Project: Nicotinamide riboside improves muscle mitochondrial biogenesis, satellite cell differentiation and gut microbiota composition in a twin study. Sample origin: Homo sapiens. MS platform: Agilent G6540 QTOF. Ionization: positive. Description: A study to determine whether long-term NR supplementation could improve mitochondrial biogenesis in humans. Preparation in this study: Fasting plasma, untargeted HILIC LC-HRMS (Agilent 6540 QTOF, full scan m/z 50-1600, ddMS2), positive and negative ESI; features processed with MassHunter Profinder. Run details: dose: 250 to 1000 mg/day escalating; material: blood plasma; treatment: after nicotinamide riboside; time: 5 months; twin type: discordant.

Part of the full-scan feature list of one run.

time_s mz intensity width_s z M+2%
42 784.586 1.6e6 3 1 -
42 786.602 1.4e6 3 1 17
42 780.556 9.7e5 2 1 -
42 1564.135 1.3e5 2 1 -
42 742.575 4.3e4 2 1 -
42 426.359 4.1e4 2 1 -
42 778.540 3.5e4 2 1 -
42 1562.119 3.4e4 2 - -
42 1561.108 7.9e3 2 - -
42 428.373 7.1e3 5 1 -
42 1526.140 6.3e3 2 1 -
42 716.557 4.2e3 3 1 -
42 1581.181 3.9e3 2 - -
42 1524.137 3.8e3 3 1 -
42 740.559 2.6e3 2 - -
42 758.571 6.0e6 3 1 -
42 760.585 2.3e6 3 1 9
42 756.556 3.7e5 3 1 -
42 1516.136 2.9e5 2 1 97
42 1542.149 1.7e5 2 1 93
42 1540.134 1.3e5 2 1 -
42 1538.118 5.0e4 2 1 -
42 1514.117 4.1e4 2 1 -
42 184.074 3.1e4 4 1 -
42 774.597 2.2e4 2 - -
42 424.344 1.3e4 2 1 -
42 755.542 1.2e4 2 - -
42 1512.104 7.0e3 2 1 -
42 1505.141 6.1e3 2 - -
42 1536.109 5.6e3 2 - -
42 125.000 5.1e3 4 - -
42 1558.164 2.6e3 3 - -
43 732.556 4.0e5 2 1 18
43 730.539 1.3e5 2 1 -
43 706.539 4.2e4 2 1 10
43 1490.117 3.8e4 2 1 66
43 195.123 3.4e4 3 1 -
43 398.327 3.1e4 2 1 -
43 400.342 2.8e4 2 1 4
43 704.523 2.3e4 2 1 -
43 1488.101 1.4e4 2 1 -
43 396.311 1.0e4 2 - -
43 720.557 8.1e3 2 - -
43 212.149 4.5e3 4 1 -
43 126.091 3.1e3 4 - -
43 422.327 3.0e3 2 - -
43 384.312 2.7e3 2 - -
43 370.296 2.4e5 2 1 -
43 372.310 4.6e4 2 1 -
43 185.129 3.6e4 2 1 -
43 358.295 3.0e4 2 1 -
43 678.507 1.1e4 2 1 13
43 394.295 1.0e4 2 - -
43 122.096 6.9e3 13 - -
43 316.212 5.0e3 2 - -
43 168.123 3.2e3 3 - -
44 368.280 7.3e4 3 1 -
44 585.271 3.8e4 2 1 7
44 184.169 2.1e4 2 - -
44 392.279 1.9e4 2 1 -
44 750.543 1.6e4 2 1 -
44 570.309 1.4e4 2 1 -
44 724.526 1.1e4 3 1 -
44 749.531 9.8e3 2 - -
44 151.096 8.9e3 3 1 -
44 1342.832 6.2e3 2 1 80
44 174.148 5.2e3 2 - -
44 1509.110 3.0e3 2 1 -
44 128.107 2.9e3 2 - -
44 650.476 2.7e3 2 - -
45 356.280 2.4e4 4 1 -
45 114.091 1.2e4 7 1 -
45 464.386 9.3e3 2 - -
45 722.512 8.4e3 2 1 -
45 726.540 4.4e3 2 1 -
45 344.280 1.3e5 2 1 3
45 366.264 1.7e4 4 1 -
45 436.234 8.9e3 7 1 -
45 136.112 4.5e3 13 - -
46 342.264 2.3e5 3 1 -
46 774.570 1.7e4 3 1 -
46 764.524 1.6e4 2 1 -
46 776.578 1.3e4 2 1 -
46 700.526 3.1e3 3 1 -
46 138.128 5.9e3 4 - -
46 740.523 5.4e3 3 1 -
46 663.454 2.6e3 37 - -
47 330.264 1.0e4 4 1 11
47 480.272 3.0e3 7 1 -
48 452.229 3.4e4 4 1 4
48 340.252 1.6e4 4 1 -
48 496.266 8.0e3 4 1 8
49 338.342 1.1e4 35 - -
49 316.249 4.4e5 4 1 2
49 328.249 5.1e4 4 1 -
49 198.128 3.1e3 37 - -
50 153.066 1.4e5 4 1 1
50 140.143 1.9e4 3 1 -
50 146.081 7.9e3 3 - -
50 86.060 4.7e3 2 - -
51 136.039 9.0e3 2 - -
51 338.233 5.9e3 4 1 -
51 174.149 5.4e4 2 1 -
51 284.171 2.4e4 2 - -
51 267.145 1.3e4 2 - -
51 490.353 6.4e3 5 1 11
51 160.097 5.2e3 4 - -
52 314.233 1.8e5 4 1 -
52 190.144 5.2e3 2 - -
52 183.113 4.2e3 3 - -
52 434.219 3.3e3 4 - -
52 172.134 2.6e3 3 - -
52 468.389 2.5e3 51 - -
52 223.118 2.5e3 2 - -
53 124.112 4.3e3 3 - -
53 116.071 3.6e3 2 - -
53 158.154 3.0e3 19 1 -
53 444.368 3.3e3 4 1 -
53 103.955 2.7e3 15 - -
54 184.170 9.1e4 3 1 1
54 312.217 3.6e4 3 1 -
54 442.353 1.3e4 4 1 -
54 601.266 4.2e3 4 1 9
54 96.044 3.6e3 3 - -
54 435.235 3.9e3 4 - -
54 125.107 2.8e3 10 - -
55 156.138 6.3e3 3 1 -
55 805.620 4.4e3 5 - -
55 440.337 4.0e3 3 1 -
55 456.333 3.4e3 3 - -
56 811.669 5.4e4 5 1 -
56 813.682 2.4e4 5 1 12
56 448.306 1.8e4 3 1 7
56 453.343 1.3e4 3 1 -
56 809.653 1.2e4 5 1 -
56 416.337 6.5e3 3 1 -
56 799.668 5.0e3 5 1 25
56 797.652 3.8e3 5 1 -
56 807.632 3.6e3 5 - -
56 803.606 3.2e3 5 1 -
56 288.218 2.9e5 3 1 2
56 785.653 2.1e4 6 1 22
56 783.636 8.8e3 5 1 -
56 184.063 3.7e3 2 - -
56 358.260 3.0e3 6 - -
57 310.202 5.3e4 4 1 -
57 414.321 1.0e4 4 1 -
57 190.144 4.7e3 3 - -
57 276.198 4.6e3 4 1 -
57 172.133 2.8e3 2 - -
57 781.619 2.6e3 5 - -
57 757.622 1.7e4 5 - -
57 150.058 1.5e4 2 1 -
57 922.010 7.1e3 20 - -
57 86.060 6.1e3 2 - -
58 412.305 5.9e3 4 1 -
58 116.107 5.6e3 2 - -
58 759.631 5.3e3 4 - -
58 202.181 3.6e3 4 - -
58 755.605 3.6e3 5 1 -
58 228.196 3.4e3 18 - -
58 408.368 2.6e3 155 - -
59 666.333 3.6e4 3 1 13
59 144.982 8.6e3 18 - -
59 121.051 7.0e3 18 - -
59 342.185 5.0e3 4 2 -
59 146.980 4.0e3 19 - -
59 330.228 3.7e3 2 - -
59 284.295 3.0e3 38 1 -
59 274.185 7.7e3 3 1 -
59 199.108 4.7e3 2 - -
59 677.558 2.4e3 6 - -
60 729.591 7.9e4 4 1 -
60 731.604 2.6e4 4 1 11
60 388.306 1.8e4 3 1 -
60 727.574 1.3e4 5 1 -
60 410.290 4.1e3 3 - -
60 339.345 3.1e3 34 - -
60 386.291 2.1e4 4 1 -
60 466.209 1.1e4 3 1 -
60 715.575 5.1e3 4 1 -
60 343.296 4.4e3 3 - -
60 510.245 3.4e3 3 1 -
60 144.139 2.4e3 3 - -
61 717.589 5.9e3 4 1 15
61 725.557 4.2e3 5 1 -
62 703.576 2.7e5 5 1 8
62 384.275 4.2e3 4 1 -
63 286.202 1.1e5 4 1 -
63 61.040 2.4e4 2 - -
63 121.072 5.1e3 2 - -
63 274.201 4.0e3 4 1 -
63 1404.125 3.1e3 4 1 96
64 701.561 1.9e5 6 1 -
64 184.074 4.2e3 6 - -
64 689.559 2.4e4 5 1 11
64 418.206 4.4e3 3 1 -
64 687.544 4.2e3 4 1 -
64 180.066 3.9e3 3 - -
64 699.543 2.5e3 6 1 -
65 675.544 1.0e5 4 1 9
66 673.528 3.7e4 4 1 -
66 414.300 2.9e4 4 1 5
67 142.123 5.5e3 5 - -
67 566.427 4.2e3 3 1 10
67 661.527 4.0e3 4 1 10
67 432.311 4.6e4 5 1 5
67 360.274 1.5e4 3 1 -
67 220.118 9.6e3 2 1 -
67 899.635 7.0e3 4 1 23
68 450.322 4.0e4 3 1 6
68 647.512 1.3e4 4 1 11
68 494.359 1.2e4 5 1 8
68 358.259 7.6e3 4 1 -
68 921.617 7.2e3 3 1 17
68 472.303 5.0e3 4 1 -
68 488.277 4.8e3 4 1 22
68 120.065 8.3e3 4 - -
69 139.050 6.7e3 3 - -
69 645.496 4.8e3 4 1 -
69 272.187 2.8e3 4 - -
69 588.364 2.6e3 2 1 -
70 144.982 8.4e3 17 - -
70 260.186 7.6e4 3 1 1
70 192.160 1.8e4 2 1 -
70 508.376 3.9e3 4 1 -
71 146.980 4.2e3 17 - -
71 302.197 2.9e3 3 - -
71 506.360 6.2e3 4 1 -
71 619.482 3.0e3 4 1 -
72 568.340 3.1e4 3 1 19
73 544.340 3.9e4 4 1 -
73 524.372 2.1e5 4 1 4
73 546.355 2.1e4 4 1 14
73 595.349 4.6e3 4 1 -
74 103.955 2.7e3 17 - -
75 522.356 2.6e5 4 1 -
75 480.345 5.3e4 4 1 6
75 1045.718 5.8e3 3 1 -
75 542.324 1.6e4 4 1 -
75 1043.704 4.4e3 4 1 -
76 510.356 1.2e4 4 1 7
76 592.470 5.2e3 4 1 -
76 1041.687 4.5e3 6 1 -
76 258.170 4.4e3 3 1 -
76 118.122 3.3e3 3 - -
77 520.341 3.2e5 4 1 -
78 1015.673 2.5e4 3 1 -
78 552.401 5.0e3 4 1 -
78 508.340 2.9e3 4 1 -
78 496.341 1.1e6 3 1 4
78 991.673 6.1e4 3 1 17
78 332.244 4.3e4 3 1 3
78 184.074 1.7e4 4 - -
78 478.329 4.1e3 4 1 -
78 534.295 3.4e3 4 1 18
79 550.387 1.6e4 4 1 -
79 518.323 1.3e4 4 1 -
79 572.369 4.7e3 5 1 -
79 564.439 2.7e3 4 1 -
79 568.341 2.6e5 3 1 17
79 1063.673 1.9e4 3 1 -
79 538.387 4.0e3 3 1 -
79 1135.673 2.9e3 2 1 -
79 989.656 2.8e3 2 1 -
79 590.322 2.6e3 3 - -
80 494.325 3.8e4 4 1 -
80 1039.674 8.5e3 3 1 -
80 1111.673 3.6e3 2 1 61
80 272.186 3.2e3 3 - -
80 1087.672 2.5e3 5 1 -
81 544.341 2.2e5 4 1 -
81 1019.703 8.7e3 3 1 17
81 1091.703 6.1e3 3 1 34
81 536.372 3.3e3 4 1 -
81 1067.703 1.3e4 4 1 -
81 289.047 1.3e4 5 1 50
81 548.369 1.2e4 4 1 -
81 482.324 6.4e3 4 - -
81 158.104 4.3e3 5 - -
81 1089.688 3.3e3 4 1 -
82 114.066 2.1e6 3 1 -
82 227.126 1.1e6 3 1 1
82 546.355 8.0e4 5 1 -
82 86.071 1.0e4 3 - -
82 59.060 3.1e3 4 - -
82 524.372 9.4e5 4 1 5
83 1045.720 6.5e4 4 1 -
83 1065.688 1.0e4 4 1 -
83 158.154 5.0e3 4 1 -
84 522.357 1.6e6 4 1 -
84 542.325 1.0e5 4 1 -
84 1043.705 7.4e4 3 1 -
84 246.171 2.0e4 5 1 -
84 1063.674 1.0e4 4 1 -
84 504.345 2.6e3 4 - -
84 1031.703 7.0e3 3 1 -
84 682.329 2.8e3 4 1 -
85 510.357 9.6e4 4 1 5
85 1041.688 9.4e4 3 1 -
85 468.309 1.7e4 4 1 7
85 280.155 1.5e4 3 1 -
85 1061.657 6.1e3 2 1 -
85 585.271 3.7e3 3 1 -
86 520.341 2.3e6 3 1 -
86 1039.674 1.3e5 2 1 -
86 1029.689 9.8e3 3 1 -
86 502.329 3.3e3 3 1 -
86 1005.691 8.7e3 3 1 18
86 1037.656 5.6e3 4 1 -
86 1535.006 3.1e3 2 1 51
87 1015.675 3.4e5 3 1 28
87 1511.004 6.5e3 3 1 46
87 258.111 3.0e3 5 - -
87 496.341 6.3e6 4 1 4
87 991.675 8.0e5 3 1 16
87 508.373 2.9e4 4 1 -
87 184.074 2.2e4 6 1 -
87 1487.005 1.1e4 3 1 39
87 478.329 1.0e4 4 1 -
87 1003.698 5.6e3 4 1 -
87 125.000 4.7e3 5 - -
89 518.324 5.2e4 5 1 -
89 1013.656 1.5e4 4 1 -
89 534.296 7.6e3 5 1 16
89 989.658 5.5e4 4 1 -
90 494.326 4.0e5 4 1 -
90 977.660 8.4e3 3 1 18
90 987.641 4.5e3 2 1 -
90 482.325 1.0e5 3 1 5
90 202.181 1.2e4 4 1 -
90 516.307 3.3e3 4 1 -
90 975.646 2.7e3 2 1 -
90 509.343 2.5e3 3 - -
91 640.317 3.1e3 4 1 -
92 482.357 6.8e4 3 1 4
92 137.046 5.4e4 3 1 1
92 266.139 8.1e3 4 1 -
92 286.104 4.6e3 3 - -
92 319.166 4.4e3 4 - -
92 154.062 3.2e3 3 - -
92 250.105 2.9e3 3 - -
93 963.641 2.6e3 4 1 22
94 247.145 2.9e5 3 1 1
94 468.309 1.6e5 3 1 4
94 188.071 2.3e4 3 1 -
94 60.080 6.3e3 3 - -
94 146.060 2.6e3 4 - -
95 490.291 3.7e3 4 1 -
95 244.155 2.8e3 4 1 -
96 464.283 1.7e4 4 1 12
96 500.304 4.6e3 4 1 -
96 522.286 4.1e3 4 1 10
98 151.144 2.0e5 3 1 1
98 76.076 8.2e4 3 1 -
98 166.072 1.1e4 3 1 -
98 257.150 9.0e3 3 1 -
98 279.132 2.5e3 4 1 -
99 258.109 2.8e3 3 - -
99 112.050 2.4e3 4 - -
101 304.212 4.6e4 3 1 3
102 121.051 8.9e3 107 1 -
103 232.155 5.8e4 4 1 1
103 181.053 4.8e3 3 - -
104 526.293 6.6e3 4 1 -
104 245.150 5.5e3 4 1 -
104 228.196 2.8e3 103 - -
106 502.293 3.9e3 4 1 -
107 177.102 6.9e3 4 1 -
107 160.076 6.7e3 3 1 -
107 338.342 5.9e3 92 - -
109 512.335 3.2e3 6 1 -
109 281.113 5.1e3 4 1 -
111 226.083 2.7e3 4 1 -
112 312.131 4.3e3 4 1 -
113 478.293 4.9e3 4 1 -
114 243.134 1.1e4 4 1 -
114 271.093 7.5e3 3 1 -
114 265.116 3.5e3 4 - -
114 540.365 5.2e3 4 1 -
114 199.083 5.1e3 4 - -
115 240.102 6.6e3 4 1 -
116 626.302 3.4e3 4 1 -
117 192.105 4.4e3 4 1 -
119 526.292 4.2e4 4 1 10
119 548.274 9.4e3 4 1 13
121 502.293 2.2e4 4 1 -
121 352.166 6.5e3 4 1 -
122 524.275 5.5e3 4 1 -
122 243.134 4.6e3 4 - -
122 512.335 2.4e4 6 1 5
123 504.307 4.7e3 5 1 -
124 482.324 6.2e3 4 1 9
124 438.379 5.1e3 155 - -
125 480.308 8.6e3 5 1 -
126 265.119 1.2e5 4 1 2
126 287.101 4.8e4 4 1 2
126 309.156 1.6e4 4 - -
126 551.211 8.0e3 3 1 9
126 303.074 6.4e3 4 1 9
